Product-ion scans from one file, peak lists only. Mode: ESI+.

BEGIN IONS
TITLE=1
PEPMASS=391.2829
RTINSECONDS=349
149.0267 100
149.9103 48
166.9086 31
178.0857 7
243.3081 7
260.7300 16
261.7612 36
278.7790 29
279.7209 22
305.2257 17
347.1748 21
360.9736 9
END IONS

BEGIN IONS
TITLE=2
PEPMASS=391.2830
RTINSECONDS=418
149.0255 100
149.9880 30
167.0974 46
168.0368 7
221.0066 5
250.9846 6
260.8088 16
278.9273 7
280.1042 38
285.1470 8
351.7188 3
372.9488 4
374.4339 15
375.3787 20
END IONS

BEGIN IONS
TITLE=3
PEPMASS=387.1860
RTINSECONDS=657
196.0128 9
213.1283 100
END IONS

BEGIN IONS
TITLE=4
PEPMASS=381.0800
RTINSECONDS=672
212.8652 10
296.7862 100
334.8658 43
END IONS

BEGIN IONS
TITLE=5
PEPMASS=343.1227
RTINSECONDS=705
162.9305 3
180.1211 6
258.7648 3
271.1916 6
272.2549 3
288.9142 15
289.8443 9
306.8470 2
324.9732 100
326.0162 20
END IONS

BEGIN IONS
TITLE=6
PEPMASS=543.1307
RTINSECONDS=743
363.1612 4
381.1587 100
382.2783 13
END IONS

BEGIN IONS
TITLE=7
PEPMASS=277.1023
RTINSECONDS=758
101.9925 2
130.0390 17
148.0227 100
235.1551 3
259.0684 5
260.1591 8
END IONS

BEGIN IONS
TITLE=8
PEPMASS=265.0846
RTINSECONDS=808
118.9817 72
135.8974 100
247.1703 3
248.1204 13
END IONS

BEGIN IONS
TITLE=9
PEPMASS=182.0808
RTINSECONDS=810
136.0116 23
164.9631 100
END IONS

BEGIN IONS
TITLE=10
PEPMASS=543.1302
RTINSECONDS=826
363.1996 20
381.1317 100
END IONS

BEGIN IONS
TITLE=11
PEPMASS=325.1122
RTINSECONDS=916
126.9858 4
144.9913 3
162.9452 6
212.2345 3
246.9328 2
252.9258 6
258.9077 8
268.2137 100
269.2477 17
271.0950 8
289.0367 36
307.0419 4
END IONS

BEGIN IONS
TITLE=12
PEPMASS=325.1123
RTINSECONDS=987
126.9784 3
144.9146 6
162.8908 11
198.9503 3
211.0661 2
217.0346 3
247.0309 3
252.8763 8
258.7632 15
268.1787 69
269.2948 9
270.9808 19
288.8505 100
307.1072 7
END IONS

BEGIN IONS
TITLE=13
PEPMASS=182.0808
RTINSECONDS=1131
135.9638 22
164.9672 100
END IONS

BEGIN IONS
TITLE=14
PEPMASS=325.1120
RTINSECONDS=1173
144.8820 2
162.8845 4
252.9514 3
268.1585 100
269.2395 17
270.9120 10
287.3047 2
288.9709 43
307.0329 6
END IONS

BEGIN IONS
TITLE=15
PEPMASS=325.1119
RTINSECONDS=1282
162.9300 4
212.1571 2
252.9504 3
258.8656 4
268.2001 100
269.1777 18
271.0667 6
288.1274 3
288.9115 24
307.0172 2
END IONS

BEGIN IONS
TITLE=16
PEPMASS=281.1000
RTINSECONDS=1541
106.0067 5
132.9567 3
133.8628 2
135.0304 17
150.0122 31
151.0135 26
152.0264 100
218.0383 2
263.1254 6
264.1946 10
END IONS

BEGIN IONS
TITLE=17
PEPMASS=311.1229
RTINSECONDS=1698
136.0078 6
165.0133 18
182.0201 100
293.1389 3
294.2155 8
END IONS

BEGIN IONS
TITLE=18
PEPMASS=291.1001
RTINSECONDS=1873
144.9376 64
161.9547 100
273.1449 2
274.0637 8
END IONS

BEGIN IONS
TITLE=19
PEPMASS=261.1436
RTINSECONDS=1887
85.9298 21
131.9902 100
198.1344 5
243.1026 7
244.2420 33
END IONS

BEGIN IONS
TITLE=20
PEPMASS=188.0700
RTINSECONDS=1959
144.1084 10
145.9863 100
170.0725 4
END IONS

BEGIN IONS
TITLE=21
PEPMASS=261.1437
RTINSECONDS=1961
85.9918 18
131.9615 100
198.0049 5
243.0687 7
244.2008 30
END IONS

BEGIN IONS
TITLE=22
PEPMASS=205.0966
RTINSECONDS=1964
188.0181 100
END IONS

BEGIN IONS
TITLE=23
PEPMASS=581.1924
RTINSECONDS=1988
291.1089 100
END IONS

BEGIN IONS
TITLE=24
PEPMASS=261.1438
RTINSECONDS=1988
86.0110 18
132.0173 100
198.1451 6
243.1061 8
244.1380 35
END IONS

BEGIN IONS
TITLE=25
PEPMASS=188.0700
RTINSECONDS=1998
144.0372 11
145.9941 100
170.0823 4
END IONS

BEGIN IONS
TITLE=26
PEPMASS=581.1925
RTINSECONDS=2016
291.0805 100
END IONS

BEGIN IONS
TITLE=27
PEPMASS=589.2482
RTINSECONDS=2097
295.1604 100
END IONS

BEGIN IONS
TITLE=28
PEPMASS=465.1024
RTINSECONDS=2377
303.0968 100
END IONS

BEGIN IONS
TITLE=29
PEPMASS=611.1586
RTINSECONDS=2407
287.1265 28
449.1977 100
END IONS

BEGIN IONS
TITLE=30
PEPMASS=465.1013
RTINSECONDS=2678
303.1266 100
END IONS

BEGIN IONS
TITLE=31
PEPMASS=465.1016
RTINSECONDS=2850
303.1424 100
END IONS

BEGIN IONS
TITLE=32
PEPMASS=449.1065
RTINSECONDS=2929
287.1146 100
END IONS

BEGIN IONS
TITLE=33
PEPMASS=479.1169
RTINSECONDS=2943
317.1664 100
END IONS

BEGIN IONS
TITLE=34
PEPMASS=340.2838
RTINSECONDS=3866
120.9549 3
133.1260 3
147.0651 4
149.0631 3
161.1553 3
175.1183 5
189.2256 3
245.2141 4
269.2870 4
286.2337 4
287.3475 4
304.3127 63
322.2858 100
323.3076 47
END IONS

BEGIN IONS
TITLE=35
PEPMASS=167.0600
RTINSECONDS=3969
58.9494 32
74.9106 49
92.8716 83
108.9435 18
124.9232 100
125.9171 3
148.9825 3
END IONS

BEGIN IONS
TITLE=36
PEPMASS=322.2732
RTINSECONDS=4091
135.1114 5
163.0994 5
175.1055 4
205.1295 5
259.2777 5
261.3085 6
263.3081 4
269.2564 17
275.2537 8
286.3549 8
287.3127 57
303.3169 8
304.3318 100
305.3400 4
END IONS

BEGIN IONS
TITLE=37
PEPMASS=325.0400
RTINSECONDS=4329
212.1272 3
235.0755 4
247.2582 9
265.1332 3
268.1605 67
269.1816 11
271.3240 6
289.2601 55
294.2313 7
295.3655 2
306.3141 100
307.2855 13
END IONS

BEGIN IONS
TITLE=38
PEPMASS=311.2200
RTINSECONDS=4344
183.0614 2
195.1271 3
197.1342 2
209.1998 3
218.9529 3
235.2811 3
237.2354 4
251.3121 3
265.2689 2
267.1481 3
275.2903 18
283.2741 7
293.2148 100
293.8936 2
END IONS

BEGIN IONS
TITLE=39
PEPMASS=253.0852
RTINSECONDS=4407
129.0219 17
130.0836 4
151.0463 100
151.9250 63
169.0896 7
206.1508 14
208.1297 10
218.1169 8
225.1127 10
226.0830 19
236.0867 22
237.9574 19
239.1870 11
251.1470 6
END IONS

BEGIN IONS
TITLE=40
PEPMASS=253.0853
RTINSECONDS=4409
151.0891 45
152.0531 40
156.0109 9
170.1740 4
184.0291 5
197.8327 10
205.9783 19
212.0865 4
218.0585 8
226.0509 8
236.1535 31
237.2187 4
239.2660 8
253.0845 100
END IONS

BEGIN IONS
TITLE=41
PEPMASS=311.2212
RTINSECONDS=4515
169.1689 3
195.0916 3
211.0624 4
239.2472 3
247.2606 2
251.2798 2
253.2307 6
265.2672 3
269.2118 2
275.2852 19
283.2352 5
293.2086 100
END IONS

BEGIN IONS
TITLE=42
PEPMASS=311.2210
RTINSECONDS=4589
157.0451 3
195.1387 3
211.1195 5
223.1671 3
229.2621 3
233.1724 2
237.0935 5
253.0487 11
265.3080 3
275.2176 14
283.2797 5
293.2028 100
301.9321 4
END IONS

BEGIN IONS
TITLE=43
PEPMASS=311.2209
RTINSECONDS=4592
139.0153 3
177.1858 2
193.0268 3
211.2381 4
213.1744 2
225.2049 3
235.1422 2
251.2263 3
252.3132 2
253.1430 7
265.0422 3
275.3406 19
283.2394 5
293.2192 100
END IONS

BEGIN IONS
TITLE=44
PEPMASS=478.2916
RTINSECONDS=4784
337.4108 100
460.3383 6
END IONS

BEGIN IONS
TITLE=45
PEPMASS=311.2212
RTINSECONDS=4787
155.0391 2
195.2337 4
211.1143 3
223.2112 3
251.1358 4
253.2028 5
265.2346 3
275.3452 15
283.3048 4
293.2095 100
END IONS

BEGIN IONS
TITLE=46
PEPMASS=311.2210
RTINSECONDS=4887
124.9075 2
169.1918 2
177.1881 2
181.1007 7
182.9023 3
195.1399 2
227.1361 3
251.0793 2
253.1036 5
267.2389 4
275.1097 7
283.2675 5
288.7922 2
293.2094 100
END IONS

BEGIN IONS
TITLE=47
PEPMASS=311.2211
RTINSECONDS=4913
142.8820 2
177.1660 2
191.1062 4
195.1245 3
199.1763 2
221.1394 2
234.2018 2
253.0220 7
265.2609 7
270.1061 2
275.2620 18
283.3311 4
293.2152 100
294.1424 2
END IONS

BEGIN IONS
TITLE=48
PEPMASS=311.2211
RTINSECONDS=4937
112.9700 2
153.1307 2
175.1508 3
181.1099 3
183.1658 2
222.9862 3
253.1876 4
267.0783 2
275.2789 17
283.1849 6
293.2172 100
END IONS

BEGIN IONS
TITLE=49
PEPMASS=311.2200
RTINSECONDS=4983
108.9945 3
237.1279 2
239.1878 4
247.1796 2
253.2904 9
265.3032 6
267.1953 3
269.3362 3
270.2192 2
275.2580 17
283.2627 6
293.2155 100
301.8356 4
END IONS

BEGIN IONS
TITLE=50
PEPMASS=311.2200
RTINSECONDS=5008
139.0876 3
168.9801 2
195.0952 4
197.2457 3
205.1126 2
211.0648 2
233.2275 2
251.2849 2
253.2551 9
265.2668 3
275.3195 23
293.2045 100
END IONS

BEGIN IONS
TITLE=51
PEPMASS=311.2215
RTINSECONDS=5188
155.0251 2
181.0769 2
195.2032 4
197.1765 2
211.2076 2
251.1729 4
253.1440 12
267.2263 2
275.2341 20
283.2870 7
293.2039 100
END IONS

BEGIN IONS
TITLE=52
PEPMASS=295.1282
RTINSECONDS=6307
119.9690 16
166.0329 100
277.1066 2
278.1570 10
END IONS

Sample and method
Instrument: LTQ-FT
